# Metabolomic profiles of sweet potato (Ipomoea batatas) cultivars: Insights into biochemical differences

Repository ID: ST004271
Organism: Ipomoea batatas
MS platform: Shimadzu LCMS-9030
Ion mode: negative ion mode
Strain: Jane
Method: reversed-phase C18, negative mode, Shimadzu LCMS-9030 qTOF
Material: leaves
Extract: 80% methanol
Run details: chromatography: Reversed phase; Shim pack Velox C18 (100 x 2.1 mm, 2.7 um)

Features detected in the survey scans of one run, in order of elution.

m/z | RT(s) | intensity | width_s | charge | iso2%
295.2188 | 362 | 1.0e3 | 6 | - | -
673.3455 | 362 | 1.8e3 | 5 | 1 | -
749.3174 | 362 | 1.7e3 | 38 | 1 | -
720.3544 | 363 | 3.8e3 | 6 | - | -
709.3220 | 363 | 1.5e3 | 6 | - | -
495.2881 | 363 | 1.1e3 | 6 | - | -
529.2491 | 364 | 2.2e3 | 5 | - | -
657.2224 | 364 | 9.5e2 | 6 | 1 | -
593.2080 | 364 | 1.1e3 | 7 | - | -
703.2286 | 364 | 1.7e3 | 7 | - | -
250.1449 | 365 | 3.0e3 | 6 | - | -
465.2762 | 365 | 1.1e3 | 6 | - | -
531.2585 | 365 | 1.4e3 | 4 | - | -
704.2306 | 365 | 9.7e2 | 6 | - | -
791.1557 | 366 | 9.9e2 | 6 | 1 | -
627.2113 | 366 | 1.6e3 | 6 | - | -
315.2542 | 367 | 1.5e3 | 5 | - | -
525.2717 | 367 | 1.4e3 | 6 | - | -
529.2540 | 367 | 1.1e3 | 2 | - | -
263.1653 | 369 | 1.1e3 | 4 | - | -
134.8942 | 369 | 1.1e3 | 8 | - | -
805.1695 | 369 | 1.0e3 | 8 | - | -
702.2435 | 369 | 9.9e2 | 4 | - | -
144.9229 | 370 | 1.4e3 | 18 | - | -
547.2686 | 371 | 2.8e3 | 3 | 1 | 38
545.2973 | 371 | 1.6e3 | 3 | - | -
722.0393 | 371 | 1.3e3 | 1 | - | -
819.1843 | 371 | 1.8e3 | 5 | 1 | 49
733.2384 | 371 | 2.2e3 | 6 | 1 | -
774.2843 | 371 | 1.1e3 | 1 | - | -
676.2191 | 372 | 1.1e3 | 1 | - | -
723.7397 | 372 | 2.6e3 | 6 | - | -
723.6122 | 372 | 1.9e3 | 7 | - | -
711.4809 | 372 | 1.7e3 | 1 | - | -
675.5263 | 372 | 3.6e3 | 4 | - | -
712.5111 | 372 | 1.5e3 | 2 | - | -
793.4333 | 372 | 1.3e3 | 2 | - | -
677.1568 | 372 | 1.0e3 | 5 | - | -
723.5393 | 372 | 3.8e3 | 5 | - | -
808.4707 | 372 | 1.4e3 | 2 | - | -
758.2845 | 372 | 1.1e3 | 12 | - | -
722.7480 | 372 | 3.0e3 | 3 | - | -
676.4990 | 372 | 1.7e3 | 4 | 1 | -
724.9877 | 372 | 1.1e3 | 5 | 3 | -
724.4545 | 372 | 1.0e3 | 6 | - | -
713.4879 | 373 | 2.6e3 | 2 | - | -
743.3464 | 373 | 1.9e3 | 13 | 1 | -
724.3258 | 373 | 1.7e3 | 6 | - | -
676.2026 | 373 | 1.2e3 | 2 | 3 | -
721.8603 | 373 | 3.8e3 | 2 | - | -
722.2716 | 373 | 3.4e3 | 6 | - | -
722.6226 | 373 | 3.1e3 | 5 | - | -
722.9341 | 373 | 1.9e3 | 4 | - | -
675.6123 | 373 | 1.6e3 | 2 | - | -
723.9068 | 373 | 1.4e3 | 5 | - | -
725.0323 | 373 | 1.2e3 | 6 | - | -
722.1824 | 373 | 3.6e3 | 6 | - | -
721.6463 | 373 | 3.4e3 | 3 | 2 | -
723.7631 | 373 | 3.3e3 | 1 | 2 | -
791.3025 | 373 | 2.2e3 | 15 | - | -
808.4858 | 373 | 1.8e3 | 2 | - | -
811.3239 | 373 | 1.3e3 | 7 | - | -
788.3526 | 373 | 1.2e3 | 6 | - | -
783.2307 | 373 | 9.5e2 | 4 | - | -
721.9672 | 373 | 3.7e3 | 6 | 3 | -
712.4811 | 373 | 2.6e3 | 4 | - | -
723.6557 | 373 | 2.4e3 | 6 | - | -
724.2962 | 373 | 1.9e3 | 6 | - | -
808.4481 | 373 | 1.7e3 | 3 | - | -
718.2339 | 373 | 1.6e3 | 2 | - | -
724.0372 | 373 | 1.4e3 | 6 | - | -
725.4568 | 373 | 1.4e3 | 4 | 2 | -
724.0725 | 373 | 1.2e3 | 5 | 1 | 34
721.9327 | 374 | 3.7e3 | 6 | - | -
722.0920 | 374 | 3.4e3 | 5 | 2 | -
443.1413 | 374 | 3.2e3 | 6 | - | -
723.0647 | 374 | 3.2e3 | 6 | 2 | -
765.3923 | 374 | 2.3e3 | 7 | 1 | -
722.8752 | 374 | 2.2e3 | 5 | - | -
723.8324 | 374 | 1.9e3 | 6 | - | -
277.2177 | 374 | 1.4e3 | 7 | - | -
724.5181 | 374 | 1.3e3 | 4 | - | -
724.9065 | 374 | 1.1e3 | 6 | - | -
725.5349 | 374 | 9.9e2 | 5 | - | -
415.1463 | 374 | 3.5e3 | 7 | - | -
722.2124 | 374 | 3.2e3 | 5 | - | -
721.8980 | 374 | 3.0e3 | 5 | - | -
722.7791 | 374 | 2.4e3 | 6 | - | -
724.0026 | 374 | 1.5e3 | 5 | - | -
675.6254 | 374 | 1.4e3 | 3 | 2 | -
792.3632 | 374 | 1.2e3 | 13 | - | -
726.3744 | 374 | 1.0e3 | 5 | - | -
723.6972 | 374 | 2.2e3 | 7 | - | -
676.5140 | 374 | 2.2e3 | 3 | - | -
724.2377 | 374 | 2.1e3 | 3 | 1 | -
716.3432 | 374 | 1.7e3 | 7 | - | -
774.2843 | 374 | 1.5e3 | 9 | - | -
722.6850 | 374 | 2.9e3 | 6 | - | -
787.3505 | 374 | 2.0e3 | 8 | - | -
725.4956 | 374 | 1.6e3 | 5 | - | -
723.4796 | 374 | 2.1e3 | 5 | 1 | -
723.8705 | 374 | 2.0e3 | 4 | - | -
724.5451 | 374 | 1.1e3 | 6 | - | -
724.5754 | 374 | 9.7e2 | 4 | - | -
723.2571 | 375 | 3.2e3 | 6 | - | -
722.8119 | 375 | 2.6e3 | 4 | - | -
722.7172 | 375 | 2.3e3 | 6 | - | -
676.5290 | 375 | 2.2e3 | 3 | - | -
789.5060 | 375 | 2.0e3 | 2 | - | -
712.5078 | 375 | 2.0e3 | 2 | - | -
397.0437 | 375 | 1.6e3 | 4 | - | -
722.9057 | 375 | 1.5e3 | 6 | - | -
676.2166 | 375 | 1.1e3 | 2 | - | -
722.9670 | 375 | 3.3e3 | 7 | - | -
781.3237 | 375 | 2.1e3 | 14 | - | -
721.8732 | 375 | 2.0e3 | 4 | - | -
723.9423 | 375 | 1.0e3 | 6 | - | -
723.1943 | 375 | 3.5e3 | 8 | - | -
721.7991 | 375 | 3.4e3 | 5 | - | -
723.5091 | 375 | 3.0e3 | 8 | - | -
722.2408 | 375 | 2.9e3 | 6 | - | -
722.8420 | 375 | 2.1e3 | 5 | - | -
808.4567 | 375 | 2.0e3 | 1 | 1 | -
789.5221 | 375 | 1.4e3 | 2 | - | -
721.2562 | 375 | 1.2e3 | 3 | - | -
809.1504 | 375 | 9.4e2 | 4 | - | -
676.2631 | 375 | 1.4e3 | 3 | - | -
723.7918 | 376 | 2.8e3 | 4 | - | -
793.4507 | 376 | 1.4e3 | 2 | - | -
724.1324 | 376 | 1.3e3 | 5 | - | -
676.4823 | 376 | 1.8e3 | 2 | - | -
723.3228 | 376 | 3.8e3 | 7 | - | -
723.7578 | 376 | 2.6e3 | 2 | 2 | -
718.2991 | 376 | 1.1e3 | 2 | - | -
713.5247 | 376 | 9.6e2 | 2 | - | -
723.2885 | 376 | 3.4e3 | 7 | - | -
723.1327 | 376 | 2.4e3 | 2 | - | -
780.3286 | 376 | 1.7e3 | 15 | - | -
721.7436 | 376 | 1.8e3 | 6 | - | -
753.2202 | 377 | 2.7e3 | 6 | 1 | -
770.2847 | 377 | 1.0e3 | 10 | - | -
791.1742 | 377 | 2.8e3 | 5 | 1 | -
724.2665 | 377 | 1.0e3 | 3 | - | -
724.5208 | 378 | 1.2e3 | 3 | - | -
295.2281 | 378 | 3.7e3 | 6 | 1 | -
697.3668 | 378 | 2.9e3 | 5 | 1 | -
545.2975 | 378 | 1.1e3 | 5 | - | -
271.2277 | 378 | 1.2e3 | 5 | - | -
497.2529 | 378 | 1.1e3 | 5 | - | -
722.2956 | 379 | 1.9e3 | 2 | - | -
351.2182 | 379 | 1.3e3 | 4 | - | -
713.4939 | 379 | 1.0e3 | 2 | - | -
755.2202 | 379 | 9.6e2 | 5 | - | -
722.0333 | 380 | 3.1e3 | 5 | - | -
723.7698 | 380 | 1.8e3 | 1 | - | -
721.7643 | 380 | 2.3e3 | 2 | - | -
808.4696 | 380 | 2.2e3 | 3 | - | -
793.4507 | 380 | 2.0e3 | 1 | - | -
712.4830 | 380 | 1.9e3 | 4 | - | -
807.4543 | 380 | 1.9e3 | 12 | - | -
789.4963 | 380 | 1.7e3 | 3 | - | -
809.4558 | 380 | 1.2e3 | 6 | - | -
721.7139 | 380 | 2.4e3 | 3 | - | -
722.7474 | 380 | 2.2e3 | 5 | - | -
841.3258 | 380 | 2.1e3 | 15 | - | -
676.5005 | 380 | 1.5e3 | 2 | - | -
712.4551 | 380 | 1.1e3 | 1 | - | -
675.2096 | 380 | 9.7e2 | 2 | - | -
721.9975 | 380 | 2.9e3 | 2 | - | -
744.3498 | 380 | 9.4e2 | 5 | - | -
721.5107 | 381 | 3.6e3 | 4 | - | -
857.3422 | 381 | 3.5e3 | 15 | 1 | -
721.9336 | 381 | 1.9e3 | 6 | 3 | -
675.4930 | 381 | 1.8e3 | 9 | - | -
721.7409 | 381 | 1.7e3 | 3 | - | -
711.4646 | 381 | 1.1e3 | 4 | - | -
676.5407 | 381 | 1.1e3 | 2 | - | -
793.4308 | 381 | 1.0e3 | 8 | - | -
807.4936 | 381 | 2.6e3 | 3 | 1 | -
722.6219 | 381 | 2.2e3 | 3 | - | -
723.4793 | 381 | 1.9e3 | 3 | - | -
861.2847 | 381 | 1.3e3 | 15 | - | -
675.5468 | 381 | 1.2e3 | 3 | - | -
845.2746 | 381 | 1.0e3 | 10 | - | -
711.4979 | 381 | 3.4e3 | 3 | - | -
807.4746 | 381 | 3.2e3 | 1 | - | -
723.9718 | 381 | 1.1e3 | 6 | - | -
723.5186 | 381 | 3.3e3 | 1 | - | -
722.5005 | 381 | 3.2e3 | 13 | 3 | -
721.6541 | 381 | 1.8e3 | 9 | - | -
811.3237 | 381 | 1.1e3 | 7 | - | -
722.7797 | 382 | 2.4e3 | 4 | - | -
723.7907 | 382 | 2.3e3 | 1 | - | -
563.2546 | 382 | 2.2e3 | 10 | - | -
721.6146 | 382 | 1.7e3 | 4 | - | -
792.3059 | 382 | 1.0e3 | 6 | - | -
847.3117 | 382 | 9.5e2 | 15 | - | -
723.1587 | 382 | 3.3e3 | 4 | 1 | -
713.4813 | 382 | 1.7e3 | 4 | - | -
722.9358 | 382 | 1.9e3 | 4 | - | -
721.8979 | 382 | 1.7e3 | 4 | - | -
395.2446 | 382 | 1.1e3 | 8 | - | -
677.1491 | 382 | 1.1e3 | 3 | - | -
767.2545 | 382 | 9.9e2 | 14 | - | -
722.1530 | 382 | 3.0e3 | 4 | - | -
591.2587 | 382 | 1.9e3 | 8 | - | -
723.4868 | 382 | 1.6e3 | 2 | - | -
723.5122 | 383 | 3.7e3 | 2 | - | -
723.7990 | 383 | 1.5e3 | 1 | - | -
723.1436 | 383 | 3.1e3 | 1 | - | -
675.5288 | 383 | 2.6e3 | 5 | - | -
721.8332 | 383 | 1.5e3 | 6 | - | -
808.1704 | 383 | 1.1e3 | 2 | 1 | -
711.4625 | 383 | 1.0e3 | 3 | - | -
717.2435 | 383 | 2.6e3 | 10 | 1 | 53
676.5149 | 383 | 1.7e3 | 5 | - | -
789.5138 | 383 | 1.4e3 | 1 | - | -
778.2892 | 383 | 1.7e3 | 15 | - | -
803.1881 | 383 | 1.7e3 | 8 | - | -
724.5200 | 383 | 1.1e3 | 4 | - | -
447.2749 | 384 | 3.0e3 | 6 | - | -
722.2560 | 384 | 1.3e3 | 2 | - | -
807.1713 | 384 | 1.3e3 | 4 | - | -
734.3890 | 384 | 1.2e3 | 3 | - | -
722.0421 | 384 | 2.6e3 | 3 | - | -
779.2842 | 384 | 1.8e3 | 16 | - | -
721.9557 | 384 | 1.6e3 | 1 | - | -
725.2074 | 385 | 2.0e3 | 7 | 1 | -
833.1647 | 385 | 2.0e3 | 5 | 1 | 53
722.6001 | 385 | 1.7e3 | 3 | - | -
818.1902 | 385 | 1.2e3 | 5 | - | -
881.2917 | 385 | 1.1e3 | 5 | - | -
805.1707 | 385 | 3.2e3 | 6 | - | -
722.2007 | 385 | 1.6e3 | 3 | - | -
722.0104 | 385 | 1.4e3 | 4 | - | -
628.2158 | 385 | 1.1e3 | 3 | - | -
750.2260 | 385 | 9.4e2 | 3 | - | -
722.8955 | 385 | 1.1e3 | 1 | - | -
391.2605 | 385 | 2.8e3 | 6 | 1 | -
697.3674 | 385 | 2.3e3 | 7 | - | -
806.1719 | 385 | 2.1e3 | 5 | - | -
722.7712 | 385 | 1.6e3 | 3 | - | -
439.2710 | 385 | 1.1e3 | 5 | - | -
722.6774 | 385 | 1.0e3 | 2 | - | -
448.2798 | 385 | 9.8e2 | 4 | - | -
627.2124 | 386 | 2.0e3 | 5 | - | -
817.1893 | 386 | 1.6e3 | 5 | - | -
574.1891 | 386 | 1.1e3 | 5 | - | -
804.1909 | 386 | 1.4e3 | 9 | - | -
722.2939 | 386 | 1.1e3 | 3 | - | -
529.2927 | 386 | 2.8e3 | 6 | - | -
722.5567 | 386 | 1.8e3 | 2 | - | -
801.2258 | 386 | 1.5e3 | 6 | - | -
823.1874 | 386 | 1.5e3 | 4 | - | -
941.5192 | 386 | 1.3e3 | 3 | - | -
405.2764 | 387 | 3.0e3 | 6 | - | -
349.1708 | 387 | 2.3e3 | 5 | - | -
721.6093 | 387 | 1.1e3 | 1 | - | -
643.2421 | 387 | 1.2e3 | 9 | - | -
301.1662 | 387 | 2.8e3 | 4 | 1 | -
722.4941 | 387 | 2.2e3 | 2 | - | -
802.2279 | 387 | 1.1e3 | 6 | - | -
560.2132 | 388 | 1.3e3 | 1 | - | -
785.2297 | 388 | 2.4e3 | 8 | 1 | -
559.5641 | 388 | 1.7e3 | 5 | - | -
733.3842 | 388 | 1.7e3 | 5 | - | -
549.4220 | 388 | 3.6e3 | 2 | - | -
277.1467 | 388 | 1.7e3 | 1 | - | -
559.9706 | 388 | 1.1e3 | 1 | - | -
465.2633 | 388 | 1.0e3 | 6 | - | -
596.2854 | 389 | 1.7e3 | 12 | - | -
562.0369 | 389 | 1.5e3 | 6 | 2 | -
561.8129 | 389 | 1.2e3 | 6 | - | -
561.0023 | 389 | 2.9e3 | 4 | 1 | -
560.7539 | 389 | 2.5e3 | 6 | - | -
562.0680 | 389 | 1.6e3 | 6 | - | -
561.5207 | 389 | 1.5e3 | 2 | - | -
560.2613 | 389 | 1.4e3 | 1 | - | -
560.0835 | 389 | 3.4e3 | 6 | 2 | -
560.5284 | 389 | 2.9e3 | 5 | - | -
603.3397 | 389 | 2.1e3 | 12 | - | -
561.4052 | 389 | 1.8e3 | 7 | - | -
559.8117 | 389 | 3.8e3 | 5 | - | -
560.2785 | 389 | 3.3e3 | 4 | - | -
559.6634 | 389 | 2.9e3 | 5 | - | -
561.4832 | 389 | 2.2e3 | 12 | - | -
556.9440 | 389 | 1.2e3 | 1 | - | -
559.6931 | 390 | 3.6e3 | 5 | 3 | -
559.7809 | 390 | 3.5e3 | 5 | 3 | -
560.9511 | 390 | 3.1e3 | 5 | - | -
560.8711 | 390 | 2.9e3 | 5 | 1 | 25
560.6421 | 390 | 2.4e3 | 4 | 2 | -
562.1982 | 390 | 1.0e3 | 3 | 3 | -
560.1659 | 390 | 3.3e3 | 5 | 3 | -
559.9288 | 390 | 3.2e3 | 6 | - | -
560.2465 | 390 | 3.2e3 | 4 | 3 | -
561.0691 | 390 | 3.0e3 | 6 | - | -
560.8094 | 390 | 2.9e3 | 7 | 3 | -
560.0573 | 390 | 2.9e3 | 6 | 2 | -
560.7226 | 390 | 2.7e3 | 7 | 2 | -
560.2248 | 390 | 2.3e3 | 5 | 3 | -
779.4666 | 390 | 1.9e3 | 6 | - | -
560.3986 | 390 | 1.1e3 | 4 | - | -
559.5283 | 390 | 2.8e3 | 9 | - | -
559.8722 | 390 | 2.7e3 | 2 | - | -
561.1065 | 390 | 2.6e3 | 4 | 1 | 34
559.8819 | 390 | 1.9e3 | 6 | - | -
561.9762 | 390 | 1.9e3 | 5 | - | -
561.5174 | 390 | 1.6e3 | 8 | 3 | -
570.2838 | 390 | 9.5e2 | 5 | - | -
560.9214 | 390 | 3.4e3 | 6 | 3 | -
561.0350 | 390 | 3.2e3 | 6 | - | -
560.8926 | 390 | 3.1e3 | 13 | - | -
560.7814 | 390 | 2.2e3 | 6 | - | -
721.5120 | 390 | 2.1e3 | 2 | - | -
562.5423 | 390 | 1.7e3 | 3 | - | -
550.4027 | 390 | 1.6e3 | 2 | - | -
561.9463 | 390 | 1.6e3 | 4 | - | -
561.6229 | 390 | 1.5e3 | 3 | - | -
561.5510 | 390 | 1.4e3 | 6 | - | -
561.1715 | 390 | 1.4e3 | 5 | 2 | -
612.2272 | 390 | 1.2e3 | 13 | - | -
559.7433 | 390 | 2.0e3 | 6 | - | -
515.3143 | 390 | 1.9e3 | 5 | - | -
253.0929 | 390 | 1.5e3 | 6 | - | -
561.6318 | 390 | 1.1e3 | 2 | - | -
560.8411 | 391 | 3.2e3 | 6 | - | -
560.1942 | 391 | 3.1e3 | 5 | 2 | -
559.9714 | 391 | 2.9e3 | 1 | - | -
560.6679 | 391 | 1.9e3 | 5 | 3 | -
596.2309 | 391 | 1.6e3 | 13 | - | -
561.5822 | 391 | 1.6e3 | 4 | - | -
562.9514 | 391 | 1.2e3 | 7 | - | -
560.6121 | 391 | 2.2e3 | 5 | - | -
559.7247 | 391 | 2.7e3 | 4 | - | -
278.2208 | 391 | 2.2e3 | 7 | - | -
562.4999 | 391 | 1.9e3 | 5 | - | -
555.2940 | 391 | 1.4e3 | 2 | - | -
562.6025 | 391 | 1.1e3 | 3 | - | -
553.2892 | 391 | 3.0e3 | 13 | - | -
560.4211 | 391 | 2.1e3 | 6 | - | -
559.6428 | 391 | 1.7e3 | 2 | - | -
561.9238 | 391 | 1.7e3 | 5 | - | -
560.2610 | 391 | 1.4e3 | 2 | - | -
560.9762 | 392 | 2.8e3 | 6 | - | -
988.5803 | 392 | 1.1e3 | 7 | - | -
555.2823 | 392 | 1.1e3 | 2 | - | -
563.0747 | 392 | 1.0e3 | 8 | - | -
562.5807 | 392 | 1.2e3 | 7 | 3 | -
562.9839 | 392 | 1.2e3 | 9 | - | -
561.4526 | 392 | 3.1e3 | 6 | - | -
561.8959 | 393 | 2.0e3 | 6 | - | -
277.1560 | 393 | 1.5e3 | 2 | - | -
550.4261 | 393 | 1.5e3 | 6 | - | -
563.0137 | 393 | 1.0e3 | 10 | - | -
737.2254 | 393 | 2.8e3 | 6 | 1 | -
775.3537 | 393 | 1.7e3 | 6 | - | -
649.2651 | 393 | 1.5e3 | 6 | - | -
364.2496 | 393 | 3.2e3 | 6 | - | -
714.3552 | 393 | 2.7e3 | 6 | - | -
542.2508 | 393 | 2.2e3 | 6 | - | -
631.3078 | 393 | 1.4e3 | 8 | - | -
690.2357 | 393 | 1.2e3 | 7 | - | -
677.2045 | 393 | 9.4e2 | 5 | - | -
678.3798 | 393 | 2.4e3 | 5 | 1 | -
554.2863 | 393 | 2.1e3 | 9 | 1 | -
365.2533 | 393 | 1.5e3 | 3 | - | -
476.2693 | 393 | 1.5e3 | 6 | - | -
991.5825 | 393 | 1.2e3 | 4 | - | -
565.3239 | 393 | 1.0e3 | 6 | - | -
809.3281 | 394 | 3.5e3 | 5 | 1 | -
561.1951 | 394 | 1.4e3 | 1 | - | -
295.2279 | 394 | 1.0e3 | 7 | - | -
739.2213 | 394 | 9.6e2 | 4 | - | -
715.3522 | 394 | 2.5e3 | 6 | 1 | -
574.1884 | 394 | 1.5e3 | 5 | - | -
559.7089 | 394 | 9.8e2 | 3 | - | -
795.3122 | 394 | 3.1e3 | 6 | 1 | -
648.2625 | 394 | 3.0e3 | 14 | - | -
791.3694 | 394 | 2.6e3 | 6 | 1 | -
559.8315 | 394 | 1.6e3 | 2 | - | -
614.2875 | 394 | 1.9e3 | 7 | 1 | -
535.3139 | 394 | 1.9e3 | 5 | 1 | -
559.9161 | 394 | 1.8e3 | 2 | - | -
539.2541 | 394 | 1.0e3 | 9 | - | -
560.5731 | 395 | 1.9e3 | 2 | - | -
562.4619 | 395 | 3.1e3 | 10 | - | -
540.2357 | 395 | 1.3e3 | 8 | 1 | -
520.2597 | 395 | 1.2e3 | 8 | - | -
698.2911 | 395 | 9.9e2 | 9 | - | -
527.2542 | 396 | 1.3e3 | 9 | - | -
559.7599 | 396 | 1.3e3 | 2 | - | -
561.2163 | 396 | 1.7e3 | 3 | - | -
277.1547 | 396 | 1.5e3 | 2 | - | -
561.7798 | 396 | 1.2e3 | 2 | - | -
559.8994 | 396 | 3.3e3 | 4 | - | -
549.4366 | 396 | 2.5e3 | 4 | - | -
561.2013 | 396 | 1.2e3 | 5 | - | -
560.0571 | 396 | 2.6e3 | 5 | - | -
550.4122 | 396 | 1.6e3 | 4 | - | -
